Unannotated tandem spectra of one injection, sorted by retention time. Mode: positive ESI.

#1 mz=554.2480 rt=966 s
strong (>30%): 118.0854 259.0920 262.0891 273.0940 289.0952 292.1657 293.1494 304.1303 312.0535 357.2897 361.1802 367.1527 369.2530 370.2606 402.2172 404.1571 405.1982 416.3050 427.2007 435.2112 448.2125 500.2968 501.1647 519.1933 521.3466 551.3414 552.2352 552.3514

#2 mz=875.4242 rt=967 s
strong (>30%): 450.2273 451.2271 452.2357 556.2690 557.2759 558.2703
medium (5-30%): 316.1806 344.1778 361.1664 362.1873 448.2139 449.2155 497.2426 498.2455 499.2407 511.2706 554.2598 559.2791 858.4177 859.4127
weak (<5%): 273.1265 317.1806 345.1884 432.2161 453.2287 480.2559 510.2738 860.3820

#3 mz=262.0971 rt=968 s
strong (>30%): 126.0394
medium (5-30%): 97.0072 99.0242 113.0302 127.0420
weak (<5%): 98.0085 128.0358

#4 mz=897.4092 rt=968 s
strong (>30%): 373.1675 374.1935 375.1833 423.2004 432.2276 433.2088 434.2375 474.2140 480.2846 498.3030 515.3357
medium (5-30%): 260.0829 263.1234 277.1376 291.1310 327.1633 359.1234 376.1702 462.2799 499.3116 508.2593 527.2323 617.2305 631.2630 656.3071 738.3441 820.7224 870.3915

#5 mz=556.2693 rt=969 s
strong (>30%): 132.0820 279.0932 280.1594 288.1251 324.0940 327.1529 335.2805 350.1328 355.2554 365.0818 367.2209 368.2571 382.0456 399.2191 407.1983 411.2313 419.1375 420.1888 423.1792 479.3368 493.2111 494.2976 495.3297 536.3448 540.2343 553.3308 554.2369 556.2743

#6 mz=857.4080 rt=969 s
strong (>30%): 418.1971 434.1949 497.2516 524.2416 540.2491 554.2552
medium (5-30%): 272.1163 344.1366 361.1971 369.2418 385.2316 386.2450 420.2068 435.1862 448.2134 450.2405 463.2071 464.2052 498.2509 525.2389 526.2440 539.2720 541.2673 570.2483 571.2450 721.3162 722.3303 841.3803

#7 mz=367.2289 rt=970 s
strong (>30%): 105.0711 121.0638 321.2143 348.1904 349.0916 349.2138 350.2120
medium (5-30%): 91.0480 110.0883 115.0512 117.0653 119.0810 132.0436 259.1615 275.1026 287.1961 290.2648 311.2102 315.2031 322.2184 331.1054 331.2204 332.2166 333.1754 339.2426 340.2409 351.1131 365.2141

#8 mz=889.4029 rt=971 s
strong (>30%): 450.2286 497.2419 556.2711
medium (5-30%): 361.1769 448.2104 449.2182 498.2405 510.2598 554.2538 555.2582 557.2726 571.2530 857.4048
weak (<5%): 316.1804 319.1360 359.1651 432.2198 451.2247 464.2000 465.2070 466.2068 508.2433 538.2546 570.2624 572.2687 856.3979 858.4141 875.4134

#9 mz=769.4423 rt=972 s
strong (>30%): 367.2285 385.2409
medium (5-30%): 271.0769 274.0967 302.1142 331.1865 349.2173 368.2306 386.2448 390.1491 645.3196 663.3275 664.3244 751.3600 752.3514
weak (<5%): 288.1366 321.2219 328.1294 339.2273 356.1341 359.1302 377.1053 387.2574 408.1617 557.2708 646.3008 733.3218 753.3480

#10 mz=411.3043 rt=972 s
strong (>30%): 91.0480 93.0663 105.0702 107.0901 189.1482
medium (5-30%): 97.0568 106.0743 109.0912 117.0735 121.0945 147.0862 149.1031 154.0795 158.0703 275.1304 278.0675 285.1279 287.1347 300.2391 315.1897 322.1579 349.0511 361.1280 375.2723 392.1647 393.1101 406.1508 409.2772

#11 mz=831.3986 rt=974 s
strong (>30%): 480.2516 481.2579
medium (5-30%): 134.0976 406.1979 482.2588 513.2531 514.2466
weak (<5%): 119.0750 301.1554 302.1634 390.2254 407.2090 408.1939 420.2034 455.1325 483.2464 488.2829 512.2520 515.2606 526.3220 815.4182

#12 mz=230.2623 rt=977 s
strong (>30%): 115.0506
medium (5-30%): 91.0303 93.0389 99.0658 105.0756 107.0495 108.0301 109.0986 113.0193 119.0937 121.0860 122.0932 123.0796 129.0626 136.0813 142.1608 146.0867 159.0572 169.0744 212.2463

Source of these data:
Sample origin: Micromonospora aurantiaca
Instrument: micrOTOF-Q II
Preparation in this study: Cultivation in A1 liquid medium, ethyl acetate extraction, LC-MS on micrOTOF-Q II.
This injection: extract: ethyl acetate; material: culture extract; medium: A1 liquid medium
Study: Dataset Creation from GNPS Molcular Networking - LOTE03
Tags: Marine, Bacteria
MassIVE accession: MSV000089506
